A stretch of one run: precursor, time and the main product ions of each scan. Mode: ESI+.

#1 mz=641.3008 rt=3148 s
624.3702 100%; 623.7236 28%; 622.5497 6%; 368.4121 9%;
355.3823 6%; 340.0271 34%; 267.2652 91%; 249.2542 6%

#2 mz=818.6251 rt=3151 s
801.7156 16%; 800.6681 28%; 759.5875 75%; 733.7449 18%;
635.6523 27%; 633.6263 100%; 632.6838 19%; 631.6147 26%;
563.5183 17%; 183.9985 78%

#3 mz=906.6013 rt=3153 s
889.9189 21%; 888.9520 39%; 874.7876 13%; 846.7395 15%;
761.7617 27%; 651.7664 100%; 650.7004 15%; 637.8033 16%;
429.2366 21%; 309.3379 13%

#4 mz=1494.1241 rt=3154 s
186.0773 10%; 185.0766 20%; 184.0729 100%; 124.9996 10%

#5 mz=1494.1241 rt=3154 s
774.7184 15%; 761.6627 54%; 760.6884 100%; 759.7071 93%;
758.7166 37%; 748.7312 14%; 735.6650 47%; 734.6799 88%;
733.7039 90%; 732.6893 35%

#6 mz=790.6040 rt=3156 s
732.6539 100%; 731.6870 4%; 649.6030 88%; 610.7917 5%;
605.6272 64%; 604.6443 7%; 309.3081 10%; 227.1476 6%;
184.0297 24%

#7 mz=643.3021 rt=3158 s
626.2521 100%; 624.7761 5%; 342.0755 11%; 341.0962 5%;
340.1109 7%; 269.2590 15%; 268.3089 10%; 267.3044 34%

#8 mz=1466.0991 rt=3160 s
916.7603 6%; 759.7408 6%; 758.7079 5%; 747.7196 13%;
746.7383 12%; 734.6742 28%; 733.6823 100%; 732.7170 84%;
707.6848 5%; 706.6432 5%

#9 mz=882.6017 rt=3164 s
864.7845 12%; 822.6533 15%; 628.5171 9%; 627.7111 100%;
626.6246 27%; 625.6501 10%; 605.6918 7%; 311.3102 27%;
308.0672 27%; 184.0163 38%

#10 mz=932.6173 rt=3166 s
915.8188 9%; 914.8330 55%; 900.7505 26%; 873.7371 13%;
872.7502 18%; 747.5050 14%; 746.5742 100%; 605.6293 9%;
383.4108 22%; 364.2532 23%

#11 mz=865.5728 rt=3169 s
734.6532 100%; 733.7103 32%; 732.6946 6%; 680.6777 19%

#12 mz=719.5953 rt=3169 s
701.6937 13%; 186.1122 11%; 185.0408 27%; 184.0966 100%

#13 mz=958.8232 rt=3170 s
941.9980 10%; 940.9137 33%; 926.7155 12%; 900.7961 9%;
773.6479 22%; 772.6124 100%; 632.6053 11%; 631.6705 11%;
390.4102 20%; 383.4127 12%

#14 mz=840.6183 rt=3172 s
782.7072 13%; 699.6431 22%; 656.3898 5%; 655.6815 100%;
654.8039 8%

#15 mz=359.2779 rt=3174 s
342.2388 15%; 341.4059 45%; 301.3364 10%; 267.2797 14%;
247.1642 58%; 149.1655 9%; 137.0701 11%; 134.9544 100%;
121.1095 17%; 107.0757 19%

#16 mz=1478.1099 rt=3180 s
1419.2457 7%; 941.7825 8%; 772.6673 14%; 760.7229 5%;
759.6525 8%; 758.6776 100%; 746.6699 10%; 734.6611 10%;
732.6104 9%; 720.6532 78%

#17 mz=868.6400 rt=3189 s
255.2295 5%; 246.0886 54%; 235.0854 6%; 234.0719 17%;
233.0679 100%; 184.0728 77%; 135.0919 6%

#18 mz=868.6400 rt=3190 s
851.8193 15%; 850.8516 21%; 836.7437 100%; 810.7849 24%;
809.6434 36%; 683.7917 66%; 636.6693 12%; 623.5941 16%;
246.0249 19%; 233.0909 12%

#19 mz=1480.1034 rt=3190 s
773.7201 13%; 772.7979 10%; 760.6766 32%; 759.7040 100%;
758.6823 78%; 735.7465 11%; 734.7755 11%; 722.6891 22%;
721.6786 81%; 720.6458 69%

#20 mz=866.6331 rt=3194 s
849.9281 13%; 835.7372 34%; 809.7277 100%; 808.8400 7%;
736.6350 6%; 726.7555 11%; 682.8574 61%; 599.4069 7%;
557.5563 9%; 233.1539 6%

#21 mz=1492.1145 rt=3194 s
773.7125 13%; 772.6826 11%; 760.6691 24%; 759.6898 100%;
758.6882 78%; 747.6981 15%; 746.7032 11%; 734.6475 23%;
733.6753 92%; 732.6783 75%

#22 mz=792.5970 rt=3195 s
652.3654 5%; 651.6210 100%; 650.6882 13%; 649.6772 7%;
607.6658 35%; 606.7166 6%; 605.7007 5%; 184.0750 49%

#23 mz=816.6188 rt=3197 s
758.6841 25%; 675.6040 19%; 631.6450 100%; 630.6713 11%;
629.6377 10%

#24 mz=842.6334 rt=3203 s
783.6436 5%; 657.6942 100%; 656.7314 15%; 655.7355 11%

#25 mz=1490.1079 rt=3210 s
1431.2935 7%; 941.7384 6%; 915.7211 4%; 784.7112 5%;
772.7007 15%; 758.6736 100%; 746.6781 12%; 732.6592 86%;
706.7148 4%

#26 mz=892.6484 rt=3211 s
709.4077 6%; 368.3812 8%; 255.2321 4%; 233.0667 20%;
186.0771 11%; 185.0772 19%; 184.0728 100%

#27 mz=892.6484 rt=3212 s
875.7218 8%; 874.7739 9%; 860.7688 26%; 834.9038 10%;
761.7013 100%; 760.7761 45%; 759.7677 9%; 747.6965 8%;
707.7654 16%; 637.6716 21%

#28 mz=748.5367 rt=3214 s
730.6040 24%; 390.3062 100%; 388.3130 12%; 359.2490 27%;
186.0119 5%; 184.9972 19%; 184.0372 64%

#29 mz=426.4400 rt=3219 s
409.4511 89%; 408.4733 100%; 368.3241 6%; 366.3318 18%;
354.4266 18%; 300.3102 19%; 282.3160 7%; 259.2934 29%;
155.1555 6%; 109.1168 5%

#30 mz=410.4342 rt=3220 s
393.3626 32%; 392.4616 100%; 391.4761 48%; 382.3702 77%;
353.7107 12%; 352.4202 24%; 341.2209 42%; 326.3983 26%;
284.3409 33%; 102.0708 17%

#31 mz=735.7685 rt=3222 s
369.3911 45%; 368.3875 44%; 186.0772 18%; 185.0765 18%;
184.0728 100%

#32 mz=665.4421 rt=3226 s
553.2950 10%; 551.4855 7%; 497.2302 7%; 485.3568 6%;
376.7577 7%; 371.0528 8%; 309.2785 73%; 185.0767 16%;
184.0730 100%; 173.9134 6%

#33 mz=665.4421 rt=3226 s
648.5877 31%; 647.5922 80%; 646.6459 38%; 630.6441 24%;
609.5259 100%; 608.5133 47%; 607.4768 27%; 371.1485 14%;
309.3144 36%; 183.9851 40%

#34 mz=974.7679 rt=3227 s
551.3266 16%; 495.2648 98%; 439.2028 100%; 383.1393 26%;
368.3879 11%

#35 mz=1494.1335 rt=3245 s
1434.3120 5%; 930.7393 6%; 929.7255 5%; 761.7092 13%;
760.6879 12%; 748.6444 26%; 747.6744 100%; 746.6960 81%

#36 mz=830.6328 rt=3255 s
771.4910 16%; 647.5001 100%; 625.5183 17%; 184.0730 25%;
146.9815 51%

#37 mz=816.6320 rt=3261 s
757.6368 6%; 675.6259 75%; 631.7003 100%; 630.6864 6%;
550.4182 16%; 506.4597 4%; 184.0541 93%

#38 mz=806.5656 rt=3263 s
747.5883 100%; 623.6044 21%; 184.0312 12%

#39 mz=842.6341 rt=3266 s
784.6914 18%; 783.5292 16%; 701.6510 64%; 657.6782 100%;
656.7802 14%; 655.8610 8%

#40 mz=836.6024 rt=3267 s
651.7050 11%; 311.3712 7%; 283.2922 52%; 255.2428 42%;
186.1217 7%; 185.0710 27%; 184.0755 100%

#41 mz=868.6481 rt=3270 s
860.4490 5%; 488.9770 5%; 384.3998 6%; 337.3086 9%;
289.0060 4%; 262.0828 56%; 246.0876 12%; 233.0674 7%;
184.0728 100%; 127.1450 5%

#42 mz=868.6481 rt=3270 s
851.9171 17%; 850.7969 30%; 819.8662 20%; 810.7657 66%;
809.6251 50%; 808.6600 16%; 727.8494 26%; 683.7550 100%;
613.6720 34%; 262.1178 38%

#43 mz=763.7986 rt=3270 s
578.5205 4%; 388.2917 5%; 382.4030 26%; 186.0773 4%;
185.0764 17%; 184.0728 100%

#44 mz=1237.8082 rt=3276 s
1220.0970 65%; 1206.1025 50%; 1052.8607 49%; 996.8126 100%;
995.9811 81%; 943.0155 67%; 940.6647 69%; 931.0084 83%;
830.7577 52%; 774.4192 85%

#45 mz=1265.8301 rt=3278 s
1248.8364 18%; 1247.8540 14%; 1232.3927 9%; 1092.7216 11%;
975.0597 10%; 771.0927 10%; 607.5884 10%; 353.3653 17%;
310.2487 49%; 309.2500 100%

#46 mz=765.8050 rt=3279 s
625.6992 12%; 624.7115 10%; 586.7167 12%; 580.7449 5%;
526.4882 13%; 480.4995 5%; 184.0954 100%

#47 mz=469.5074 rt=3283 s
469.5082 55%; 460.1960 53%; 372.3608 100%; 329.1703 91%;
318.9077 49%; 309.2749 60%; 129.0731 47%; 106.8964 63%;
97.1004 65%; 95.0855 54%

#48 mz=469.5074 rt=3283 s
452.4565 100%; 451.4356 58%; 434.4935 6%; 427.5125 5%;
413.3655 5%; 411.4388 5%; 409.4662 5%; 382.4497 4%;
329.2535 7%

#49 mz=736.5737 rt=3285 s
186.0773 10%; 185.0766 25%; 184.0729 100%

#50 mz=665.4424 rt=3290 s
648.7061 27%; 647.6964 71%; 646.7591 43%; 630.7704 23%;
629.6669 19%; 609.6398 100%; 608.8967 28%; 607.9632 29%;
553.4844 13%; 184.1690 19%

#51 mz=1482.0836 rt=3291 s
1422.2859 10%; 761.7318 16%; 760.7777 8%; 749.7146 16%;
748.6758 44%; 747.6769 100%; 746.7021 78%; 736.6724 21%;
735.6766 94%; 734.6815 82%

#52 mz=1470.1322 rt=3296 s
918.7666 6%; 749.6858 15%; 748.6921 12%; 736.6417 24%;
735.6617 100%; 734.7477 82%

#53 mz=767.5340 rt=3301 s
626.6106 100%; 625.7347 15%; 586.6427 5%; 184.0413 29%

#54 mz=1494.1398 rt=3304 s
1435.2615 6%; 943.7550 6%; 917.7480 5%; 774.6815 17%;
761.6414 8%; 760.6964 100%; 759.9995 6%; 748.7275 14%;
735.6629 8%; 734.7045 98%

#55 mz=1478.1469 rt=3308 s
1419.3409 7%; 943.6920 9%; 774.7596 13%; 761.6599 7%;
760.6871 79%; 744.6945 23%; 734.7052 15%; 732.7173 12%;
718.6996 100%; 717.9370 8%

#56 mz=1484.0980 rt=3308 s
761.8201 11%; 760.7164 100%; 750.7965 16%; 748.7316 9%;
747.8424 15%; 736.7134 16%; 735.6925 19%; 734.7926 17%;
730.7659 13%; 718.8356 9%

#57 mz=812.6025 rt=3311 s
627.6810 10%; 186.0117 10%; 185.0097 28%; 184.0321 100%

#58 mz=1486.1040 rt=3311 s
782.7955 20%; 768.7658 100%; 762.7179 32%; 761.6197 74%;
760.7469 46%; 756.7217 10%; 736.7537 9%; 732.8641 20%;
724.6057 11%; 718.7156 69%

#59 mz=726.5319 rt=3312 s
708.6211 42%; 707.6195 27%; 667.5414 7%; 366.2800 40%;
365.2675 100%; 364.2842 76%; 363.3891 18%; 362.3204 31%;
361.3131 21%

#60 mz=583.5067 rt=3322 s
566.5925 9%; 565.5964 43%; 564.6823 10%; 527.4355 82%;
509.5873 8%; 491.4966 15%; 471.3395 8%; 285.1884 14%;
279.2651 100%; 269.1859 18%

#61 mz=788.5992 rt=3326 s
745.6964 13%; 603.7144 10%; 186.0544 13%; 185.0762 29%;
184.0840 100%

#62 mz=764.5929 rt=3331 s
187.0807 10%; 186.0774 44%; 185.0767 41%; 184.0730 100%;
124.9996 7%

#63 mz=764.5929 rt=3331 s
187.0597 12%; 186.0849 48%; 185.0721 53%; 184.0769 100%

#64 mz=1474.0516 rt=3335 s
972.9767 17%; 946.9222 6%; 750.5808 100%; 724.5538 65%;
609.6928 10%; 583.7078 8%; 390.2761 7%; 387.3132 10%;
364.2693 27%; 361.2964 8%

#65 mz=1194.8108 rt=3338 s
897.3999 54%; 841.5106 75%; 840.8741 29%; 785.4436 96%;
784.7087 32%; 731.5419 69%; 729.3069 100%; 675.4554 56%;
619.3787 34%; 563.3099 35%

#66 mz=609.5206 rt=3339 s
591.6290 33%; 590.7920 9%; 553.4017 8%; 371.1263 6%;
355.6981 6%; 355.0737 100%; 305.2837 16%; 281.0772 6%;
279.2784 64%; 221.0468 6%

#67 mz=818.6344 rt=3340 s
760.7233 34%; 759.7185 7%; 677.6683 100%; 633.7498 15%;
309.2995 14%; 255.2173 13%; 184.0074 59%

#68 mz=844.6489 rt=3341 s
827.0410 14%; 786.7964 85%; 785.8234 47%; 784.8044 14%;
703.7965 100%; 659.8266 64%; 658.8814 8%; 657.7120 13%;
504.6097 12%; 184.1194 13%

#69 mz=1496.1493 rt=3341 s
775.7526 15%; 774.7136 10%; 762.6931 26%; 761.7137 100%;
760.7135 77%; 749.7269 12%; 748.6901 10%; 736.7012 21%;
735.6975 88%; 734.6932 79%

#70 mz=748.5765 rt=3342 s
730.6398 14%; 385.3137 26%; 364.3147 63%; 184.1148 100%

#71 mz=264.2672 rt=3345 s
264.2678 25%; 247.2833 7%; 246.1217 15%; 146.0938 5%;
133.0892 50%; 132.1636 100%

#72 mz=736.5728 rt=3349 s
186.0774 11%; 185.0767 25%; 184.0730 100%

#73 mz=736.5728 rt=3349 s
186.0000 12%; 184.9856 34%; 184.0103 100%

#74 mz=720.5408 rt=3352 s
579.5239 10%; 185.0765 13%; 184.0728 100%

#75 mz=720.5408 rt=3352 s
579.6549 89%; 578.7822 30%; 577.7147 9%; 185.0395 17%;
184.0749 100%

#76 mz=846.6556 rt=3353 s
788.7222 33%; 787.5948 69%; 775.8383 17%; 761.8281 21%;
705.7825 47%; 663.7289 19%; 661.7886 55%; 591.7217 100%;
562.3126 17%; 184.1534 19%

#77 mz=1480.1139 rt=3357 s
1421.4133 18%; 943.8308 17%; 762.6996 71%; 761.7014 100%;
760.6901 87%; 734.9105 24%; 720.7615 38%; 719.7595 69%;
718.6644 91%; 577.6100 46%

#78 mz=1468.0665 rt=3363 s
967.0073 10%; 940.8920 9%; 761.8096 11%; 750.6307 100%;
734.7786 18%; 718.6461 54%; 706.7473 9%; 609.6412 13%;
577.6492 96%; 390.3795 15%

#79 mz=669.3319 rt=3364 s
652.2627 95%; 650.8892 9%; 340.0105 34%; 295.2724 100%;
277.2881 11%

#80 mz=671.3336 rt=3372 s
654.4026 100%; 653.6033 26%; 652.6205 8%; 342.1047 17%;
341.0535 4%; 340.0050 11%; 297.2972 21%; 296.2729 21%;
295.2709 57%; 277.3103 6%

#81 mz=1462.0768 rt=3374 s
1326.8960 4%; 1191.0774 5%; 956.9304 4%; 603.5332 100%;
577.5174 94%; 338.1332 4%; 308.2910 5%; 308.0674 4%;
265.2526 8%; 184.0729 19%

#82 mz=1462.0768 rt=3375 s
744.6022 64%; 718.5997 39%; 603.6367 100%; 577.6500 67%

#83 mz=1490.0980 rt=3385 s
605.5392 9%; 604.5353 19%; 603.5308 13%; 184.0728 100%

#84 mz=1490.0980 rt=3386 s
746.6514 37%; 745.6638 61%; 744.6596 42%; 605.6188 42%;
604.6374 100%; 603.6497 66%

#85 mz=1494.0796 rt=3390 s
774.7755 12%; 761.7432 12%; 760.6781 58%; 750.6838 67%;
744.6851 59%; 734.7036 45%; 733.7697 16%; 732.6827 17%;
603.6376 100%; 392.4217 17%

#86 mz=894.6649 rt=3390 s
876.8103 26%; 836.8145 56%; 773.6006 9%; 763.7837 100%;
762.7769 51%; 761.7983 9%; 753.7957 34%; 709.7793 66%;
639.7596 18%; 605.7447 9%

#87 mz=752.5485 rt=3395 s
734.7086 53%; 611.6827 100%; 394.3730 45%; 393.3600 70%;
392.3671 56%; 390.3632 22%; 365.3120 18%; 364.3291 15%;
361.3177 15%; 360.3544 21%

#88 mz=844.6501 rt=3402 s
697.2372 6%; 659.5969 10%; 627.5007 9%; 309.2768 8%;
307.2616 7%; 283.2637 6%; 281.2486 16%; 246.0885 7%;
184.0728 100%; 106.8977 9%

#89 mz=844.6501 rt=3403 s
786.7773 65%; 785.8319 9%; 703.7373 22%; 659.7018 100%;
589.6939 4%; 283.3258 7%; 184.1173 7%

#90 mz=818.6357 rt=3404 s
800.8522 5%; 760.6981 8%; 759.6301 17%; 677.6790 68%;
633.6829 100%; 184.0706 28%

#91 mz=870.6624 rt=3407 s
309.2780 100%; 307.2621 64%; 246.0885 11%; 184.0728 99%;
95.0853 6%

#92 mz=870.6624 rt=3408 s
853.9567 9%; 852.8365 23%; 812.8597 22%; 811.7040 16%;
810.6342 11%; 729.7487 57%; 685.8815 39%; 309.3183 100%;
307.2993 61%; 184.0919 10%

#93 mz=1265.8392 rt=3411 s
1248.0574 27%; 1223.0706 32%; 1153.0364 29%; 974.9247 25%;
959.0099 100%; 957.8514 25%; 898.1660 29%; 794.6818 33%;
634.9104 26%; 615.8325 29%

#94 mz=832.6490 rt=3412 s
773.5026 6%; 649.5145 37%; 627.5337 5%; 184.0729 100%;
146.9814 18%

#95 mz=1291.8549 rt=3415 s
1274.1860 27%; 1229.3184 5%; 1048.8345 4%; 1000.8887 100%;
999.9561 21%; 998.9918 50%; 997.9180 10%; 984.1179 10%;
624.6377 4%; 584.7550 5%

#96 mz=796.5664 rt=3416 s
737.6427 71%; 655.7375 100%; 654.8060 13%; 653.7373 7%;
616.7929 10%; 615.8033 19%; 613.6733 15%; 265.3295 8%;
264.3311 8%; 184.1121 76%

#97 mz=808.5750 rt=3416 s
749.6165 100%; 625.6390 20%; 184.0387 24%

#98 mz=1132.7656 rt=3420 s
1114.9911 33%; 1074.9806 24%; 1058.8563 42%; 968.8794 33%;
876.7181 38%; 646.8611 29%; 528.4467 24%; 506.2769 29%;
498.4486 41%; 309.2688 100%

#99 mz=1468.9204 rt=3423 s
1453.6747 20%; 749.6539 27%; 748.7557 74%; 734.7709 84%;
721.7098 44%; 720.7649 100%; 719.7258 45%; 604.7023 20%;
603.7635 20%; 577.6509 30%

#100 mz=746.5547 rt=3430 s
605.6256 26%; 604.6643 6%; 185.0749 16%; 184.0814 100%

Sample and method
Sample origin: Homo sapiens
Acquired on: LTQ Orbitrap Velos
Material: primary lung fibroblasts
Method: lipidomics LC-MS/MS, HSST3 column, positive mode
Time: 48 h
Treatment: mock infection (control)
Study: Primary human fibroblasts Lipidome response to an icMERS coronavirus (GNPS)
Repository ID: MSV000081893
